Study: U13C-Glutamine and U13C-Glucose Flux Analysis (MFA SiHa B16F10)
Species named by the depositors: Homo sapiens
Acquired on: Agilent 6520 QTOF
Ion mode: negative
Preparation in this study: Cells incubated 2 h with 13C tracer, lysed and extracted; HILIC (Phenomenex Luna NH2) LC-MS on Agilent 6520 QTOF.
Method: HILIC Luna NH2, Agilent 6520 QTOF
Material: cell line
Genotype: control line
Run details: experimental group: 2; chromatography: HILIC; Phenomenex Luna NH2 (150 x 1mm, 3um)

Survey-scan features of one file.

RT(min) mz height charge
0.28 288.906 1.3e3 -
0.30 982.998 2.1e3 -
0.37 418.076 9.6e2 -
0.40 367.247 1.0e3 -
0.40 291.094 8.5e2 -
0.43 270.883 1.2e3 -
0.45 254.904 9.7e2 -
0.47 138.941 1.1e3 -
0.47 272.101 1.0e3 -
0.48 326.027 1.3e3 -
0.48 235.182 1.1e3 -
0.50 210.923 2.4e3 -
0.50 234.923 1.2e3 -
0.50 212.076 8.7e2 -
0.52 275.105 1.8e3 -
0.55 465.158 1.4e3 -
0.55 261.055 1.2e3 -
0.57 845.645 2.7e3 -
0.57 249.030 2.4e3 -
0.60 782.650 2.4e3 -
0.63 285.047 1.3e3 -
0.63 334.145 9.1e2 -
0.63 869.686 8.9e2 -
0.65 818.619 2.8e3 -
0.65 210.925 2.6e3 -
0.65 809.669 2.4e3 -
0.65 98.952 1.3e3 -
0.65 821.617 8.9e2 -
0.65 872.643 8.5e2 -
0.68 291.099 9.5e2 -
0.72 289.058 1.9e3 -
0.72 820.612 1.5e3 -
0.72 880.025 1.3e3 -
0.72 192.071 1.1e3 -
0.72 848.620 1.0e3 1
0.73 819.623 1.5e3 -
0.75 276.094 8.8e2 -
0.77 199.171 9.0e2 -
0.78 253.020 1.3e3 -
0.78 310.897 9.8e2 -
